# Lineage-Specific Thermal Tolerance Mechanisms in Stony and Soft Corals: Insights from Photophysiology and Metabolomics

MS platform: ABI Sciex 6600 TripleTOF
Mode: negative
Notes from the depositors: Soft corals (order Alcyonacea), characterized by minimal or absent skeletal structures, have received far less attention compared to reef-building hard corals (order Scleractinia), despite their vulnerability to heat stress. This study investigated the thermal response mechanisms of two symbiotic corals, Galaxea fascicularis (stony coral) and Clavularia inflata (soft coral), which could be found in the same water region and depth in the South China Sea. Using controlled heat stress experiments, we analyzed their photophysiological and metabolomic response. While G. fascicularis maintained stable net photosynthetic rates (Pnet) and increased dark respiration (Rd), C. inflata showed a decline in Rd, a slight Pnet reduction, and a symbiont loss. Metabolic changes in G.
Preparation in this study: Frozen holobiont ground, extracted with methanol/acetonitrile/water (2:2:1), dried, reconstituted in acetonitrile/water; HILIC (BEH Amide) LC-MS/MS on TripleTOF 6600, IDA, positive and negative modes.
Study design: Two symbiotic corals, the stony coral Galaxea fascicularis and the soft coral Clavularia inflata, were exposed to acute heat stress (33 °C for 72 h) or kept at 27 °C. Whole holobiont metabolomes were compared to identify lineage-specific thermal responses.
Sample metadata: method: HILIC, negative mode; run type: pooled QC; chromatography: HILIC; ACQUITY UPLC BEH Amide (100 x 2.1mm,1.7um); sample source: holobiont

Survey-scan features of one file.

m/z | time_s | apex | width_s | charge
802.396 | 262 | 3.0e3 | 5 | -
1020.573 | 262 | 2.6e3 | 4 | 1
552.259 | 262 | 2.2e3 | 6 | 1
102.056 | 262 | 8.5e3 | 6 | 1
60.017 | 262 | 3.5e3 | 219 | -
919.476 | 262 | 3.3e3 | 4 | -
786.416 | 262 | 3.0e3 | 6 | 1
518.259 | 263 | 1.4e4 | 4 | 1
116.071 | 263 | 3.5e3 | 7 | -
597.322 | 263 | 5.3e3 | 3 | -
513.301 | 264 | 3.3e3 | 4 | 1
119.034 | 264 | 2.8e3 | 8 | -
598.352 | 265 | 5.1e3 | 4 | -
220.081 | 265 | 9.0e3 | 6 | -
240.062 | 265 | 7.7e3 | 6 | 1
314.170 | 265 | 2.1e3 | 4 | -
351.176 | 266 | 2.2e4 | 4 | 1
387.223 | 266 | 7.3e3 | 3 | 1
428.249 | 266 | 7.0e3 | 6 | 1
715.398 | 266 | 4.9e3 | 4 | 1
319.110 | 266 | 4.7e3 | 6 | -
399.223 | 266 | 4.5e3 | 4 | -
515.159 | 266 | 4.0e3 | 6 | -
414.235 | 266 | 4.0e3 | 5 | 1
177.039 | 266 | 3.3e3 | 7 | -
455.137 | 266 | 3.2e3 | 7 | -
458.259 | 266 | 3.1e3 | 11 | -
403.217 | 266 | 2.3e3 | 5 | -
231.098 | 267 | 1.0e4 | 4 | 1
211.029 | 267 | 9.3e3 | 6 | 1
305.017 | 267 | 7.1e3 | 6 | -
226.082 | 267 | 6.6e3 | 7 | 1
242.150 | 267 | 4.1e3 | 4 | 1
227.139 | 267 | 3.9e3 | 10 | -
187.072 | 267 | 3.4e3 | 9 | -
385.159 | 267 | 2.5e3 | 4 | -
328.187 | 267 | 2.4e3 | 8 | -
298.176 | 267 | 2.2e3 | 6 | -
232.041 | 267 | 2.2e3 | 6 | -
525.302 | 267 | 2.2e3 | 4 | -
310.175 | 267 | 6.1e3 | 3 | -
514.251 | 267 | 3.4e3 | 4 | -
373.207 | 267 | 2.1e3 | 5 | 1
161.045 | 268 | 9.1e3 | 4 | 1
146.046 | 268 | 5.7e3 | 4 | -
253.058 | 268 | 4.0e3 | 4 | -
273.100 | 268 | 3.8e3 | 6 | -
515.280 | 268 | 3.7e3 | 5 | -
274.097 | 268 | 2.9e3 | 9 | -
188.056 | 268 | 2.6e3 | 5 | -
215.066 | 268 | 2.5e3 | 5 | -
626.348 | 268 | 2.5e3 | 3 | 1
378.995 | 268 | 2.5e3 | 9 | 1
288.075 | 268 | 1.4e4 | 8 | 1
517.001 | 268 | 4.7e3 | 12 | 1
302.027 | 268 | 4.7e3 | 16 | -
430.086 | 268 | 4.4e3 | 8 | 1
222.097 | 268 | 4.1e3 | 4 | -
501.024 | 268 | 3.9e3 | 12 | 1
318.999 | 268 | 3.4e3 | 16 | -
246.064 | 268 | 3.1e3 | 7 | -
299.005 | 268 | 3.0e3 | 18 | -
446.064 | 268 | 2.6e3 | 7 | -
459.014 | 268 | 2.4e3 | 14 | -
156.982 | 268 | 2.3e3 | 23 | -
374.991 | 269 | 2.7e4 | 15 | 1
343.036 | 269 | 2.4e4 | 16 | 1
301.026 | 269 | 1.2e4 | 18 | -
317.003 | 269 | 1.2e4 | 19 | -
173.012 | 269 | 6.0e3 | 23 | -
256.059 | 269 | 5.5e3 | 4 | 1
416.109 | 269 | 2.3e3 | 5 | -
220.995 | 270 | 7.7e3 | 20 | -
303.024 | 270 | 4.5e3 | 16 | 1
532.979 | 270 | 2.2e3 | 13 | -
174.992 | 271 | 2.0e4 | 39 | -
182.031 | 271 | 8.7e3 | 5 | -
139.026 | 271 | 6.2e3 | 5 | -
814.300 | 271 | 3.1e3 | 4 | 1
318.005 | 271 | 2.6e3 | 18 | -
276.018 | 271 | 2.4e3 | 8 | -
265.119 | 272 | 3.5e3 | 3 | -
158.119 | 272 | 2.2e3 | 4 | -
187.108 | 272 | 7.7e3 | 4 | 1
365.121 | 272 | 7.7e3 | 4 | 1
402.090 | 272 | 4.8e3 | 7 | 1
381.096 | 272 | 4.7e3 | 3 | 1
266.071 | 272 | 3.1e3 | 5 | 1
441.117 | 272 | 2.3e3 | 3 | -
659.370 | 272 | 2.2e3 | 4 | -
61.989 | 273 | 2.7e4 | 51 | -
309.112 | 273 | 1.2e4 | 3 | 1
332.981 | 273 | 5.9e3 | 19 | -
686.958 | 273 | 5.5e3 | 2 | 2
405.176 | 273 | 3.9e3 | 3 | -
875.448 | 274 | 8.5e3 | 3 | 1
815.428 | 274 | 8.1e3 | 3 | 1
157.035 | 275 | 4.8e3 | 26 | -
290.971 | 275 | 2.2e3 | 18 | -
159.014 | 276 | 8.8e3 | 62 | -
245.114 | 276 | 2.7e3 | 8 | -
274.993 | 277 | 3.7e3 | 22 | 1
691.330 | 277 | 3.4e3 | 3 | 1
259.013 | 277 | 1.0e4 | 6 | -
236.992 | 277 | 9.0e3 | 26 | -
395.093 | 278 | 4.2e3 | 8 | 1
148.043 | 279 | 3.0e3 | 13 | -
413.104 | 280 | 9.7e3 | 9 | 1
787.396 | 280 | 7.4e3 | 3 | 1
847.417 | 280 | 7.3e3 | 3 | 1
241.082 | 280 | 6.2e3 | 6 | -
236.008 | 281 | 4.3e3 | 4 | -
487.121 | 281 | 4.2e3 | 3 | 1
270.097 | 281 | 3.2e3 | 4 | -
251.985 | 281 | 3.0e3 | 3 | -
505.132 | 282 | 4.6e3 | 3 | -
331.023 | 282 | 4.1e3 | 3 | -
309.043 | 282 | 3.2e3 | 3 | -
238.993 | 282 | 3.0e3 | 3 | -
494.118 | 282 | 2.9e3 | 3 | -
342.074 | 282 | 6.9e3 | 6 | 1
176.000 | 282 | 4.8e3 | 4 | -
185.021 | 282 | 3.1e3 | 3 | -
124.007 | 283 | 2.2e4 | 4 | 1
232.118 | 283 | 1.2e4 | 5 | 1
215.067 | 283 | 6.1e3 | 4 | -
188.056 | 283 | 3.9e3 | 4 | -
260.022 | 283 | 3.7e3 | 4 | -
341.114 | 283 | 3.0e3 | 4 | -
79.957 | 283 | 3.0e3 | 5 | -
385.104 | 283 | 1.1e4 | 4 | 1
558.348 | 283 | 2.5e3 | 3 | -
359.192 | 283 | 2.5e3 | 8 | 1
384.110 | 283 | 2.2e3 | 3 | -
128.035 | 284 | 2.6e4 | 4 | 1
586.318 | 284 | 1.4e4 | 4 | 1
189.040 | 284 | 5.4e3 | 3 | -
308.097 | 284 | 4.8e3 | 3 | -
242.051 | 285 | 4.7e3 | 13 | -
366.107 | 285 | 1.7e4 | 8 | -
283.028 | 285 | 7.5e3 | 16 | -
181.070 | 285 | 4.1e3 | 11 | -
173.056 | 285 | 3.7e3 | 4 | -
155.046 | 285 | 2.5e3 | 4 | -
381.084 | 285 | 2.4e3 | 9 | 1
663.276 | 286 | 1.4e4 | 4 | 1
369.118 | 286 | 1.3e4 | 8 | 1
158.045 | 286 | 7.9e3 | 3 | -
1185.660 | 286 | 5.6e3 | 3 | 1
363.072 | 286 | 3.3e3 | 7 | -
568.308 | 286 | 2.9e3 | 5 | 1
193.035 | 287 | 3.7e3 | 10 | -
175.023 | 287 | 3.2e3 | 9 | -
218.102 | 287 | 1.1e4 | 5 | 1
206.048 | 287 | 6.5e3 | 3 | -
531.241 | 287 | 6.5e3 | 2 | -
515.281 | 288 | 3.8e3 | 4 | 1
335.062 | 288 | 2.9e3 | 10 | -
295.060 | 288 | 2.3e4 | 4 | 1
635.303 | 289 | 2.2e3 | 4 | 1
337.076 | 290 | 2.4e3 | 3 | -
177.040 | 290 | 2.1e3 | 18 | -
245.113 | 291 | 2.1e4 | 4 | 1
335.081 | 291 | 4.1e3 | 4 | -
210.087 | 291 | 3.2e3 | 3 | -
441.141 | 292 | 2.9e4 | 6 | 1
313.113 | 292 | 2.3e4 | 5 | 1
179.056 | 292 | 2.3e4 | 13 | -
265.147 | 292 | 1.8e4 | 31 | 1
316.087 | 292 | 1.6e4 | 6 | 1
440.144 | 292 | 7.2e3 | 6 | -
237.090 | 292 | 5.3e3 | 3 | -
291.066 | 292 | 5.1e3 | 5 | 1
215.032 | 292 | 4.5e3 | 13 | -
416.215 | 292 | 3.7e3 | 6 | -
161.045 | 292 | 3.3e3 | 14 | -
288.120 | 292 | 2.8e3 | 3 | -
442.141 | 292 | 4.4e3 | 4 | -
180.065 | 292 | 3.4e3 | 11 | -
351.075 | 292 | 2.8e3 | 6 | -
274.060 | 292 | 2.4e3 | 6 | -
116.071 | 293 | 2.2e4 | 8 | -
289.069 | 293 | 1.4e4 | 6 | -
258.082 | 293 | 4.0e3 | 6 | -
515.177 | 293 | 3.1e3 | 6 | 1
462.091 | 293 | 3.1e3 | 4 | 1
278.980 | 293 | 2.6e3 | 13 | 1
567.384 | 293 | 2.4e3 | 4 | 1
242.077 | 293 | 2.4e3 | 8 | -
357.066 | 293 | 2.4e3 | 6 | 1
469.167 | 294 | 1.3e4 | 5 | 1
138.019 | 294 | 4.0e3 | 108 | -
505.142 | 294 | 6.3e3 | 5 | 1
114.936 | 294 | 3.9e3 | 91 | -
303.063 | 294 | 2.3e3 | 5 | -
345.129 | 295 | 2.2e3 | 4 | 1
358.197 | 295 | 2.1e3 | 3 | -
367.027 | 296 | 9.9e3 | 4 | -
338.127 | 297 | 2.1e3 | 3 | -
367.138 | 297 | 7.1e3 | 4 | 1
